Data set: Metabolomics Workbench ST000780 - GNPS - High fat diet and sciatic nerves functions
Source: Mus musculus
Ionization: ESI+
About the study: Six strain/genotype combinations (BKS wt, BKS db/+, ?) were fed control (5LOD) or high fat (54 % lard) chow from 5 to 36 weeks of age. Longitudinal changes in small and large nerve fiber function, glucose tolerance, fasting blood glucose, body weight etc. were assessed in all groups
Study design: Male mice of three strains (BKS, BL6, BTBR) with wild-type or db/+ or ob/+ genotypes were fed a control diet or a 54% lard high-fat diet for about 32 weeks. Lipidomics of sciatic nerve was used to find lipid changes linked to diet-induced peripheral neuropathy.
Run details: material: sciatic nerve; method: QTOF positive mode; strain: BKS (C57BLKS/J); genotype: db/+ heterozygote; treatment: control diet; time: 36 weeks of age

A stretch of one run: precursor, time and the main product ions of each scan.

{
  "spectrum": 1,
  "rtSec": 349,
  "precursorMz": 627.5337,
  "peak_list": [[149.0743,1.4],[341.3050,14.7],[420.3832,4.4],[497.4138,31.5],[609.4653,14.3],[625.5282,1.3],[627.5326,100.0]]
}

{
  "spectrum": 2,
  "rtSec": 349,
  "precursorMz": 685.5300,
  "peak_list": [[59.0634,5.7],[119.0858,3.9],[420.3862,2.9],[497.4102,24.1],[609.4616,6.1],[627.4868,8.7],[668.4185,1.4],[668.4561,19.1],[685.5231,100.0]]
}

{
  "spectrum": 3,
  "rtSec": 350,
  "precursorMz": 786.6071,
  "peak_list": [[184.0736,9.7],[601.5135,79.7],[786.6016,100.0]]
}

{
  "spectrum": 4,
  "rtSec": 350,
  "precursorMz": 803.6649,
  "peak_list": [[184.0733,26.0],[604.5353,7.1],[609.4655,7.4],[623.5961,1.4],[641.6290,1.8],[803.6578,100.0]]
}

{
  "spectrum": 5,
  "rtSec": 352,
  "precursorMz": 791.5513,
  "peak_list": [[604.5370,34.6],[605.5401,28.3],[606.5435,100.0],[791.5515,73.7]]
}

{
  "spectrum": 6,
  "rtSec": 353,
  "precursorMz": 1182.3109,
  "peak_list": [[603.5320,80.8],[604.5359,8.8],[788.5397,100.0],[789.5432,11.1]]
}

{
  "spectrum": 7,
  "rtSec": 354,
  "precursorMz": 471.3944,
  "peak_list": [[102.0392,2.4],[131.0674,1.3],[132.0497,2.0],[149.0744,10.8],[305.3197,1.1],[323.3328,3.6],[352.3528,2.2],[394.3698,21.4],[471.3973,100.0]]
}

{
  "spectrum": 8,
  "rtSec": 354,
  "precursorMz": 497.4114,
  "peak_list": [[149.0724,7.0],[308.3004,1.8],[349.3526,3.4],[378.3715,10.0],[385.3508,1.8],[392.3945,2.3],[403.3600,3.5],[409.4278,2.0],[420.3840,18.4],[497.4129,100.0]]
}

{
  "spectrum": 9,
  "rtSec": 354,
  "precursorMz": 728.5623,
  "peak_list": [[184.0725,22.5],[306.2776,6.2],[308.2943,100.0],[310.3100,4.5],[339.2888,5.3],[499.4091,5.8],[602.5215,8.7]]
}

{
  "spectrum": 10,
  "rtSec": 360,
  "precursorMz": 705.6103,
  "peak_list": [[184.0739,100.0],[185.0767,37.8],[186.0782,16.4],[687.5694,4.7]]
}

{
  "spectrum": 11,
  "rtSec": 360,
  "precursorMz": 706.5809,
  "peak_list": [[184.0739,38.0],[185.0771,12.1],[186.0784,9.2],[563.5027,5.5],[706.5771,100.0]]
}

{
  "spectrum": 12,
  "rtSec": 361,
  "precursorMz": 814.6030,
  "peak_list": [[184.0737,14.0],[627.5352,6.2],[628.5374,8.5],[629.5454,100.0],[756.5513,62.9]]
}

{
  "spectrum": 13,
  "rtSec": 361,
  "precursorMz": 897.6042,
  "peak_list": [[184.0738,18.0],[703.5729,100.0],[897.6004,17.1]]
}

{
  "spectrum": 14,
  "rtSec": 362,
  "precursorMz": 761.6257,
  "peak_list": [[184.0732,71.1],[185.0767,7.3],[576.5065,4.9],[620.5308,5.4],[703.5727,100.0]]
}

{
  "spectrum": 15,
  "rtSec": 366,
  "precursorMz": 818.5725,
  "peak_list": [[184.0730,17.4],[339.2883,5.1],[478.2924,2.5],[480.3091,3.4],[629.5457,11.9],[633.5732,11.9],[638.6082,3.7],[656.6191,3.1],[738.6216,20.7],[818.5667,100.0]]
}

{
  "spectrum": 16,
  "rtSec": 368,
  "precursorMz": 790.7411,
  "peak_list": [[184.0726,4.1],[369.3513,100.0],[404.3887,30.3],[603.5319,5.0],[604.5369,6.3],[605.5419,46.0]]
}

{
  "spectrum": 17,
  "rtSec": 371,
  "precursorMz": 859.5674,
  "peak_list": [[313.2731,28.2],[563.5377,30.8],[565.5462,53.0],[581.5483,42.1],[582.5471,25.3],[583.5537,64.4],[760.6313,35.5],[762.6345,100.0],[779.6135,64.8],[842.5914,42.6]]
}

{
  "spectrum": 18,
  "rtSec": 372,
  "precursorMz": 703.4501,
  "peak_list": [[184.0736,100.0],[577.5167,4.9],[685.5613,8.3],[703.4500,18.8]]
}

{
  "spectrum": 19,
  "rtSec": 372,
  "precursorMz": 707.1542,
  "peak_list": [[125.0002,4.8],[184.0738,100.0],[185.0763,14.1]]
}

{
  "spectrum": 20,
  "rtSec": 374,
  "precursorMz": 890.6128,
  "peak_list": [[613.5525,100.0],[705.5775,14.1],[792.6588,5.9],[873.5806,34.6]]
}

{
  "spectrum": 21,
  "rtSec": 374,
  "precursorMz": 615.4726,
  "peak_list": [[149.0744,5.4],[408.3835,19.6],[485.4131,100.0],[597.4662,44.4],[615.4739,23.6]]
}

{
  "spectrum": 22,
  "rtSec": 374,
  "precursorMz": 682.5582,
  "peak_list": [[119.0870,10.5],[120.0893,3.9],[252.2716,5.5],[264.2705,22.3],[282.2900,2.8],[502.4951,5.2],[504.4906,2.6],[504.5137,2.1],[520.4918,2.8],[682.5574,100.0]]
}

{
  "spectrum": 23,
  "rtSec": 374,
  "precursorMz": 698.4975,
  "peak_list": [[119.0865,23.4],[547.3979,5.6],[681.4697,100.0],[698.4979,44.4]]
}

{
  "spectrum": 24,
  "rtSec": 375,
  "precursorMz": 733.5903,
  "peak_list": [[125.0007,7.8],[184.0740,100.0],[185.0768,41.7],[731.2043,11.3]]
}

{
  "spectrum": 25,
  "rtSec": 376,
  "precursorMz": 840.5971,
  "peak_list": [[655.5648,100.0],[782.5666,10.7]]
}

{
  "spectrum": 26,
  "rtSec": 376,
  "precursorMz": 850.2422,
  "peak_list": [[267.0006,4.9],[281.0531,8.3],[297.0840,6.2],[341.0190,11.5],[355.0710,42.8],[371.1018,26.1],[429.0897,16.9],[445.1190,22.0],[815.2115,15.0],[850.2488,100.0]]
}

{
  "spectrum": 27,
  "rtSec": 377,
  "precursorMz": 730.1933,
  "peak_list": [[184.0737,100.0],[185.0776,8.3],[308.2951,5.8],[712.5731,6.2]]
}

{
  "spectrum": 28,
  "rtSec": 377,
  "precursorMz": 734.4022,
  "peak_list": [[184.0741,100.0],[185.0770,40.7],[186.0784,17.4],[732.2016,5.0]]
}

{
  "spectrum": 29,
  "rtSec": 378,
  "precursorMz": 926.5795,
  "peak_list": [[184.0741,10.8],[732.5510,100.0],[926.5786,22.4]]
}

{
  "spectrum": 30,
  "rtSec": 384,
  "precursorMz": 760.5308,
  "peak_list": [[184.0740,100.0],[185.0771,39.5],[186.0783,16.9],[758.1271,7.6]]
}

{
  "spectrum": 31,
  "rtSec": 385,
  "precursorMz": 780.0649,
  "peak_list": [[184.0733,56.4],[185.0759,6.1],[575.5034,9.4],[597.4857,23.5],[623.5002,14.2],[721.4781,26.1],[721.5546,9.3],[758.5713,61.5],[759.5685,100.0],[760.5750,58.0]]
}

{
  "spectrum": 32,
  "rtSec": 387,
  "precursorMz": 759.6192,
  "peak_list": [[125.0002,9.4],[184.0733,100.0],[184.9631,6.5],[185.0759,38.7],[757.1367,15.9]]
}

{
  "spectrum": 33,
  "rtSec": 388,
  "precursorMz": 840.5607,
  "peak_list": [[184.0729,11.6],[655.5634,69.0],[699.5314,80.3],[782.5667,86.4],[840.5590,100.0]]
}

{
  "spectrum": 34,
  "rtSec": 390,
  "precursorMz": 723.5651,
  "peak_list": [[184.0735,11.8],[286.2468,7.4],[287.2489,5.7],[314.2780,8.5],[315.2786,6.8],[524.4749,11.7],[525.4774,12.4],[526.4802,22.2],[544.4924,6.4],[723.5619,100.0]]
}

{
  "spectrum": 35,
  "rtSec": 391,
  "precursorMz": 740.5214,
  "peak_list": [[313.2741,12.1],[599.5004,100.0],[740.5183,43.6]]
}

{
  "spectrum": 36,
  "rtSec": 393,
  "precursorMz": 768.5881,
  "peak_list": [[339.2886,5.1],[340.2932,6.5],[625.5172,11.5],[626.5210,17.8],[627.5225,100.0]]
}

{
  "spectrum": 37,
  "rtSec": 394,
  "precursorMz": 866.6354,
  "peak_list": [[184.0737,10.9],[626.5176,4.1],[681.5797,64.0],[767.5337,4.2],[808.5826,100.0]]
}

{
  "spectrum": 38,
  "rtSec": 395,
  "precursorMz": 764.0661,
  "peak_list": [[184.0737,100.0],[548.5306,15.0],[566.5446,17.1],[623.5017,89.4],[706.5242,16.3],[721.5014,17.2],[728.5919,42.1],[746.6160,24.3],[747.5773,13.8],[759.5766,16.1]]
}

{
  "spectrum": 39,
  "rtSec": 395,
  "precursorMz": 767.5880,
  "peak_list": [[339.2896,10.0],[340.2934,9.3],[625.5181,14.7],[626.5188,100.0]]
}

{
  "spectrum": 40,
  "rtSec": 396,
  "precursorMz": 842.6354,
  "peak_list": [[184.0737,13.3],[657.5798,42.1],[784.5834,100.0]]
}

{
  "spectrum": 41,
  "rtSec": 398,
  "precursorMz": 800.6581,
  "peak_list": [[184.0734,14.7],[264.2663,13.5],[549.4860,11.9],[601.5153,20.9],[602.5846,29.6],[620.5948,52.8],[742.5349,14.0],[742.5739,18.3],[782.6451,100.0],[800.6550,56.8]]
}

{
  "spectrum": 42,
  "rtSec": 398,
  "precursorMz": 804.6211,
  "peak_list": [[184.0728,16.2],[619.5629,31.0],[746.5676,100.0]]
}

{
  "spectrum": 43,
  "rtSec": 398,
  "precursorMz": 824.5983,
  "peak_list": [[184.0739,9.9],[195.0384,3.1],[389.3051,20.3],[436.2878,2.7],[625.4993,2.7],[625.5211,3.6],[766.5400,5.2],[766.5717,12.8],[766.6050,4.9],[824.5900,100.0]]
}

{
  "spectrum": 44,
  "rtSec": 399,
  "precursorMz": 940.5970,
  "peak_list": [[184.0732,11.2],[746.5681,100.0],[808.6613,21.1],[826.6761,8.9],[906.6315,11.3],[940.5938,29.3]]
}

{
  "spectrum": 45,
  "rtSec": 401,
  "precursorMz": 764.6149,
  "peak_list": [[184.0731,19.6],[566.5398,0.8],[579.5240,1.2],[623.5013,10.8],[706.5351,4.7],[729.5945,3.7],[747.6084,2.2],[764.6121,100.0]]
}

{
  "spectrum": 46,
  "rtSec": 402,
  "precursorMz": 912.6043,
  "peak_list": [[184.0729,12.6],[718.5731,100.0],[832.6562,11.6],[912.5990,24.2]]
}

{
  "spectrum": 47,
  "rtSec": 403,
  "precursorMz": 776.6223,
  "peak_list": [[184.0729,35.8],[385.2735,21.2],[386.2773,39.0],[387.2789,25.4],[390.2760,10.8],[391.2807,16.3],[392.2810,8.7],[591.5676,63.2],[635.5270,17.7],[718.5713,100.0]]
}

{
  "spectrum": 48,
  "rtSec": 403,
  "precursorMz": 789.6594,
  "peak_list": [[184.0737,31.0],[604.5369,25.3],[731.6035,100.0],[754.6131,5.5]]
}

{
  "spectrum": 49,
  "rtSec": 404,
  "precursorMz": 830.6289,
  "peak_list": [[184.0722,21.3],[645.5778,71.5],[731.6065,4.1],[772.5803,100.0]]
}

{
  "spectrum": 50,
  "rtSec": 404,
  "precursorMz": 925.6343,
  "peak_list": [[613.6065,6.2],[631.6204,19.4],[649.6323,4.5],[731.6044,7.7],[792.6644,5.3],[793.6724,100.0],[811.6833,40.0],[891.6394,64.9]]
}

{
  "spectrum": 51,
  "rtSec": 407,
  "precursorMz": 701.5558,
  "peak_list": [[311.2585,100.0],[312.2624,87.8],[313.2747,10.9],[314.2778,10.3],[339.2901,7.3],[340.2933,8.1],[390.2770,48.9],[391.2810,51.2],[560.5112,65.9],[683.5195,8.0]]
}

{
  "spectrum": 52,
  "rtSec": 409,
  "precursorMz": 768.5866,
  "peak_list": [[184.0735,28.6],[627.5329,24.3],[760.5829,100.0],[768.5837,62.0]]
}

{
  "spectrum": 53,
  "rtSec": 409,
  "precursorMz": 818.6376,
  "peak_list": [[184.0732,20.4],[677.5510,7.2],[760.5833,100.0]]
}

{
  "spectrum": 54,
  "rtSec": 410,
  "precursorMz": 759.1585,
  "peak_list": [[184.0724,100.0],[185.0777,12.7],[605.5475,8.3],[734.5745,5.1],[756.5319,4.1],[757.5513,10.5]]
}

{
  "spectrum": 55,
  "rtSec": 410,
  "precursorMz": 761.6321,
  "peak_list": [[86.0977,4.5],[125.0000,10.5],[184.0726,100.0],[184.8510,5.2],[184.9620,6.0],[185.0748,37.5],[497.3402,4.8],[759.1461,19.3]]
}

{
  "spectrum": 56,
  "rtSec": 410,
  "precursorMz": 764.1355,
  "peak_list": [[124.9999,4.8],[184.0730,100.0],[185.0762,41.4],[186.0772,34.4],[187.0806,4.9],[761.5813,6.1]]
}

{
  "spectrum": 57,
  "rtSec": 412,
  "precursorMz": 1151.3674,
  "peak_list": [[184.0738,7.4],[723.4915,6.7],[760.5768,94.7],[761.5842,12.9],[782.5612,100.0],[783.5679,11.6],[1151.3544,23.4]]
}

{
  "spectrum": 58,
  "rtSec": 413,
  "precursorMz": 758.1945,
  "peak_list": [[184.0729,100.0],[185.0766,4.6],[578.5502,4.9],[740.6024,9.4]]
}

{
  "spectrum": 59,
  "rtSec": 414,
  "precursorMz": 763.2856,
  "peak_list": [[184.0734,100.0],[185.0762,39.2],[186.0777,24.7]]
}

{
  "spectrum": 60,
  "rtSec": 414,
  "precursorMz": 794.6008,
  "peak_list": [[184.0728,15.6],[651.5328,3.1],[652.5385,4.2],[653.5410,53.3],[794.5970,100.0]]
}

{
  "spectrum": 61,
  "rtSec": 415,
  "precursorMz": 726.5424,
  "peak_list": [[265.2525,4.4],[290.2838,5.0],[337.2740,49.7],[339.2885,100.0],[388.2605,82.4],[390.2767,27.9],[462.2972,18.1],[585.5219,68.2],[708.5306,8.9],[726.5382,62.1]]
}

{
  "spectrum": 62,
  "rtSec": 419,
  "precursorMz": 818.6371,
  "peak_list": [[184.0733,7.4],[633.5789,100.0],[677.5477,10.2],[760.5824,50.3]]
}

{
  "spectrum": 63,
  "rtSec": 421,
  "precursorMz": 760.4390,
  "peak_list": [[86.0978,4.4],[125.0001,9.5],[184.0728,100.0],[184.8507,5.4],[184.9626,7.9],[185.0697,5.8],[185.1680,4.8],[496.3381,7.4],[758.1456,19.9]]
}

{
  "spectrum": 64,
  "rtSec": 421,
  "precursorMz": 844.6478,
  "peak_list": [[659.5939,100.0],[786.5980,25.7]]
}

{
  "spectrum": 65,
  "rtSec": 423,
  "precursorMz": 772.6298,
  "peak_list": [[184.0731,8.0],[574.5554,5.3],[592.5651,74.3],[603.5327,6.4],[610.5748,100.0],[631.5493,8.9],[737.6111,7.2],[755.6222,5.1],[772.6230,69.6]]
}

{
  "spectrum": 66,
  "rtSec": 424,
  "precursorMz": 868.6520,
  "peak_list": [[184.0732,12.0],[683.5945,14.8],[810.5992,100.0]]
}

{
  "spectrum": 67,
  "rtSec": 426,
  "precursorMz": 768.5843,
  "peak_list": [[341.3059,18.1],[627.5317,100.0]]
}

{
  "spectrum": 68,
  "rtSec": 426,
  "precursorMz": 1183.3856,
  "peak_list": [[786.6010,11.8],[937.1140,11.3],[1050.1902,12.4],[1120.3605,36.1],[1120.6971,35.4],[1123.7281,11.1],[1173.2560,12.5],[1177.7155,11.9],[1178.0453,12.8],[1183.3871,100.0]]
}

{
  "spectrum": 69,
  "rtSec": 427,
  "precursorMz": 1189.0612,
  "peak_list": [[289.1503,10.1],[937.1080,9.4],[1050.1938,10.7],[1120.3597,38.7],[1120.6958,41.8],[1173.2592,11.8],[1177.7129,11.3],[1178.0471,12.5],[1183.3867,92.6],[1183.7216,100.0]]
}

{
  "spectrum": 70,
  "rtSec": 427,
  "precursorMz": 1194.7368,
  "peak_list": [[289.1506,11.1],[1050.1906,10.1],[1120.3608,38.7],[1120.6979,38.1],[1173.2572,13.6],[1177.7114,12.3],[1178.0431,10.8],[1183.3868,100.0],[1183.7211,76.9],[1189.0621,10.4]]
}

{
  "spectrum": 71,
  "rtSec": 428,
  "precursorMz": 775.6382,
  "peak_list": [[184.0742,100.0],[185.0771,20.8],[313.2750,30.3],[314.2785,24.4],[339.2899,27.5],[340.2935,27.7],[577.5195,17.4],[578.5219,84.1],[595.5289,6.3],[596.5335,24.5]]
}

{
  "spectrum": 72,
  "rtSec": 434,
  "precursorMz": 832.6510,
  "peak_list": [[184.0731,14.7],[647.5952,34.2],[774.5989,100.0]]
}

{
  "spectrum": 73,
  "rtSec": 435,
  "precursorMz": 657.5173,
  "peak_list": [[149.0745,4.2],[342.3086,4.1],[450.4305,17.0],[527.4597,100.0],[622.5462,35.1],[639.5103,44.1],[657.5229,29.7]]
}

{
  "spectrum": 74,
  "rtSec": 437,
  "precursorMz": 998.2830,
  "peak_list": [[281.0500,7.9],[341.0163,5.8],[355.0713,19.9],[371.0993,21.3],[429.0893,13.4],[445.1181,12.2],[503.1021,7.7],[963.2203,3.9],[963.2529,4.5],[998.2846,100.0]]
}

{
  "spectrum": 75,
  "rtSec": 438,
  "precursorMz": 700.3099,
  "peak_list": [[309.2425,13.2],[311.2424,19.9],[311.2600,100.0],[313.2765,49.9],[337.2882,13.8],[339.2893,62.3],[388.2592,33.3],[390.2729,7.4],[390.3077,14.9],[559.5099,44.5]]
}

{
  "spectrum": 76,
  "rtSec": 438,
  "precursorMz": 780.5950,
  "peak_list": [[264.2699,8.8],[389.3045,46.4],[390.3071,100.0],[391.3083,86.5],[392.2835,19.1],[600.5708,21.2],[618.5820,6.1],[638.5659,8.2],[639.5601,66.2],[762.5828,9.3]]
}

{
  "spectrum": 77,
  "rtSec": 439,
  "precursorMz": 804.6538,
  "peak_list": [[184.0733,14.9],[746.6040,100.0],[804.6557,17.5]]
}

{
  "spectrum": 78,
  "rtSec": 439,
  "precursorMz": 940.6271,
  "peak_list": [[184.0738,10.5],[746.6040,100.0],[940.6305,21.8]]
}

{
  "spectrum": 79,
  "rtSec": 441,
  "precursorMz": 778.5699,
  "peak_list": [[389.3050,72.4],[390.2775,33.2],[512.3127,5.7],[637.5538,40.4],[778.5699,100.0]]
}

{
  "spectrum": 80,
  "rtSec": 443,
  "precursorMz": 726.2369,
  "peak_list": [[335.2701,9.6],[337.2744,69.8],[339.2901,100.0],[340.3009,6.4],[388.2678,41.2],[390.2766,43.6],[585.5170,66.0],[585.5425,35.1],[599.5205,12.8],[683.4981,13.7]]
}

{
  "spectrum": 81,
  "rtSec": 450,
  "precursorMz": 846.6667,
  "peak_list": [[184.0736,6.5],[661.6097,100.0],[788.6142,51.4]]
}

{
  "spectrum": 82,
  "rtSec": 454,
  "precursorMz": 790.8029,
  "peak_list": [[125.0000,4.7],[184.0733,100.0],[185.0765,46.8],[186.0778,20.1],[262.2527,8.6],[264.2688,12.0],[605.5469,9.8],[610.5898,10.6],[628.5999,5.2],[788.0833,11.9]]
}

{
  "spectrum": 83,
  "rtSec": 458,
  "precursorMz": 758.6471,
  "peak_list": [[184.0736,7.8],[284.2950,6.1],[578.5853,67.2],[596.5961,100.0],[758.6415,52.8]]
}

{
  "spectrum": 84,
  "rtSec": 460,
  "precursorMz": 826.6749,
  "peak_list": [[184.0728,4.8],[611.5917,5.9],[628.5993,9.7],[629.6027,21.5],[646.6092,67.7],[664.6208,100.0],[791.6567,59.5],[808.6583,10.7],[809.6636,49.0],[826.6704,85.8]]
}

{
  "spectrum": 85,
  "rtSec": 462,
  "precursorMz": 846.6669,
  "peak_list": [[184.0747,12.3],[661.6109,55.7],[667.6427,6.4],[788.6135,100.0],[829.6934,6.6]]
}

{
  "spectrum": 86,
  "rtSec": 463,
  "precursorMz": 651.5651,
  "peak_list": [[59.0628,100.0],[263.2456,18.8],[354.2740,31.8],[379.2788,27.7],[380.2863,43.4],[408.3121,23.4],[574.4879,30.5],[574.5043,17.1],[633.5963,28.5],[634.5389,20.2]]
}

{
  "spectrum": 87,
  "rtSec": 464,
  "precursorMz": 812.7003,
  "peak_list": [[184.0735,80.3],[185.0767,10.7],[262.2527,11.5],[602.5849,8.6],[614.5860,32.1],[631.6219,9.1],[632.6056,61.6],[649.6299,11.9],[650.6332,40.9],[794.6492,100.0]]
}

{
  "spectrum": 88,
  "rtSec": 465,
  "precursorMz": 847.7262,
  "peak_list": [[184.0731,11.9],[661.6129,6.4],[662.6151,63.2],[668.6443,6.3],[788.6151,6.7],[789.6190,100.0],[830.6936,8.5]]
}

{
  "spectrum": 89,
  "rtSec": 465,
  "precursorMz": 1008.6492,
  "peak_list": [[184.0730,11.2],[813.6812,5.4],[814.6550,100.0]]
}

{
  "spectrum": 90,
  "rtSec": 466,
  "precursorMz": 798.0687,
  "peak_list": [[184.0738,4.8],[262.2540,15.6],[263.2561,8.9],[264.2706,6.7],[599.5931,11.7],[616.5951,4.9],[617.6042,37.2],[657.5844,7.2],[779.6528,100.0],[780.6602,7.3]]
}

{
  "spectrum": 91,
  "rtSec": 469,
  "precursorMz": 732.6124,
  "peak_list": [[339.2896,69.3],[340.2933,100.0],[341.2965,65.8],[392.2929,35.0],[393.2963,55.1],[394.2990,35.6],[463.3010,8.2],[590.5583,9.5],[591.5612,58.9],[714.5684,8.9]]
}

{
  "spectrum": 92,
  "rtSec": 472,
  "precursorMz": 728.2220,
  "peak_list": [[308.2929,4.1],[339.2885,100.0],[390.2749,48.9],[462.2941,5.0],[587.5360,29.0],[710.5350,4.5]]
}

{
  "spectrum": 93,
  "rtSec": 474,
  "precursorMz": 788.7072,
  "peak_list": [[125.0001,4.9],[184.0734,100.0],[185.0764,29.0],[770.6613,13.8],[786.1357,7.4]]
}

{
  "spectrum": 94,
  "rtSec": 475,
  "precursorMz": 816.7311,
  "peak_list": [[184.0736,100.0],[185.0765,39.2],[186.0778,27.8],[798.6803,8.1],[814.0720,4.9]]
}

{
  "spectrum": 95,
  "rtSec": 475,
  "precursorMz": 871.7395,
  "peak_list": [[184.0731,18.2],[766.6542,9.1],[784.6627,5.5],[795.6785,5.7],[813.6816,100.0],[871.7350,44.2]]
}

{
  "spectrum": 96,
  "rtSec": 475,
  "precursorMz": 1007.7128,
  "peak_list": [[184.0729,13.1],[813.6813,100.0],[1007.7066,20.9]]
}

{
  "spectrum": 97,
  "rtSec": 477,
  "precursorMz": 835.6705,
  "peak_list": [[652.5975,12.4],[776.5884,22.3],[835.6641,100.0]]
}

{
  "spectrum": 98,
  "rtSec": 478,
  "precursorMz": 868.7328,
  "peak_list": [[59.0629,4.6],[264.2682,4.3],[612.6049,4.0],[630.6160,16.1],[648.6270,2.3],[792.6683,35.0],[810.6766,10.3],[868.7292,100.0]]
}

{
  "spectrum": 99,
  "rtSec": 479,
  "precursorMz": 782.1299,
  "peak_list": [[361.2743,12.5],[389.3043,13.8],[390.2795,54.5],[391.3163,35.2],[393.3331,100.0],[395.3498,17.9],[419.3501,19.8],[516.3456,13.2],[640.5660,16.4],[641.5792,80.7]]
}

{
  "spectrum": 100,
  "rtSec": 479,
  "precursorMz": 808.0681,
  "peak_list": [[262.2521,37.9],[387.2826,40.8],[392.2903,37.3],[415.3131,37.5],[415.3298,25.2],[416.3194,100.0],[628.5945,79.4],[646.5925,27.2],[666.5761,42.9],[749.6310,39.1]]
}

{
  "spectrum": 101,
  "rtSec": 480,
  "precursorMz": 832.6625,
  "peak_list": [[264.2686,2.0],[617.6013,8.9],[634.6100,2.0],[635.6125,11.2],[774.6296,4.7],[797.6666,38.4],[815.6765,20.1],[832.6587,100.0]]
}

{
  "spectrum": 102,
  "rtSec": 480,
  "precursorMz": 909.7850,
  "peak_list": [[264.2694,11.5],[612.6014,12.0],[630.6147,43.7],[648.6216,5.4],[689.6398,13.2],[792.6660,100.0],[810.6748,48.6],[909.7784,41.9]]
}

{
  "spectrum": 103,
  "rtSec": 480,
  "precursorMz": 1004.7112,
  "peak_list": [[195.0358,28.5],[264.2688,2.7],[612.6070,3.5],[630.6144,16.7],[792.6647,41.1],[810.6084,1.8],[810.6781,19.5],[1004.7026,100.0]]
}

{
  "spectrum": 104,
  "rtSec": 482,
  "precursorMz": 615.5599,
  "peak_list": [[313.2723,8.3],[314.2757,17.8],[315.2799,18.7],[316.2839,8.2],[340.2935,16.0],[341.2957,19.5],[342.2961,13.0],[580.5248,100.0],[598.5369,8.2],[615.5630,35.0]]
}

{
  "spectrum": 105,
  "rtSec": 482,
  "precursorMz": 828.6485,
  "peak_list": [[184.0729,6.7],[613.6078,4.3],[630.6131,9.2],[631.6194,14.9],[648.6262,65.2],[666.6362,100.0],[793.6720,41.9],[810.6709,11.4],[811.6820,27.1]]
}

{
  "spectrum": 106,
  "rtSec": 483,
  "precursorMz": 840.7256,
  "peak_list": [[184.0737,68.9],[185.0764,7.3],[264.2689,9.5],[630.6152,6.3],[642.6171,33.8],[660.6260,37.4],[678.6406,4.1],[822.6803,100.0]]
}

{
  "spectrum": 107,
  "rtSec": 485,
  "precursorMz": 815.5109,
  "peak_list": [[125.0004,8.5],[184.0736,100.0],[185.0759,10.6],[264.2691,6.8],[617.6026,19.7],[634.6193,7.6],[635.6169,25.3],[653.6471,9.1],[797.6657,63.3],[813.0801,13.5]]
}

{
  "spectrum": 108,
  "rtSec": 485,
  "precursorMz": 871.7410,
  "peak_list": [[184.0734,19.6],[651.6473,7.3],[674.6430,8.7],[692.6495,17.8],[813.6802,100.0],[854.7032,16.4],[871.7396,76.8]]
}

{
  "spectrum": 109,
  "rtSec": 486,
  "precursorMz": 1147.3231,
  "peak_list": [[355.0648,8.9],[356.0714,5.5],[371.0970,11.8],[429.0879,5.3],[430.0910,8.1],[445.1227,5.1],[816.6375,4.5],[1112.2550,4.5],[1112.3066,10.4],[1147.3184,100.0]]
}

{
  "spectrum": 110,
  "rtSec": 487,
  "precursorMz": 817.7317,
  "peak_list": [[124.9997,7.0],[184.0729,100.0],[185.0758,41.9],[186.0771,7.2],[815.0325,15.2]]
}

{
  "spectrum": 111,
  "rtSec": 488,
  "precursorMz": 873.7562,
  "peak_list": [[184.0725,22.1],[688.6287,44.6],[815.6959,100.0]]
}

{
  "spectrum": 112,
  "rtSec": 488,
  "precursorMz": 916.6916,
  "peak_list": [[184.0718,44.6],[649.6152,4.4],[667.6376,9.3],[816.6362,10.5],[817.6494,100.0],[829.6803,4.8]]
}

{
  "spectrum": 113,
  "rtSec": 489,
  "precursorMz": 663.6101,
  "peak_list": [[269.2265,15.3],[270.2296,13.7],[287.2366,24.4],[288.2403,22.5],[341.3040,96.1],[342.3075,100.0],[361.2735,24.1],[362.2770,28.5],[628.5347,45.0],[646.5444,35.7]]
}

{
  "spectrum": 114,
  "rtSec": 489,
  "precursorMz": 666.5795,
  "peak_list": [[282.2780,5.7],[341.3064,10.4],[342.3092,20.9],[343.3116,19.6],[344.3138,16.2],[345.3164,5.1],[630.6203,6.1],[631.5458,15.2],[648.6248,100.0],[649.5529,22.6]]
}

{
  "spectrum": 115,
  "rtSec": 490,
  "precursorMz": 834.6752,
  "peak_list": [[184.0730,8.9],[417.3340,1.8],[636.6302,2.4],[637.6260,12.4],[654.6407,4.7],[655.6401,26.0],[685.6103,1.2],[817.6892,23.8],[834.6803,100.0]]
}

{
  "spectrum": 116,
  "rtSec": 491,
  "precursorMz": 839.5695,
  "peak_list": [[184.0730,100.0],[195.0359,57.7],[634.5765,10.3],[656.5661,23.3],[658.6442,6.2],[659.6476,24.2],[677.6588,42.0],[780.5540,50.4],[821.6909,5.7],[839.5686,9.8]]
}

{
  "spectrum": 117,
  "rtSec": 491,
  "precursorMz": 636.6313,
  "peak_list": [[264.2672,39.2],[282.2793,5.3],[600.6038,8.2],[618.6122,100.0],[636.6296,56.2]]
}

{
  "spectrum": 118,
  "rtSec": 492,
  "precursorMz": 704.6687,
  "peak_list": [[59.0626,100.0],[60.0666,7.2],[184.0722,14.5],[265.2487,5.5],[313.2687,8.4],[339.2774,5.3],[340.2975,5.3],[419.2507,16.0],[563.5305,26.2],[589.5298,7.7]]
}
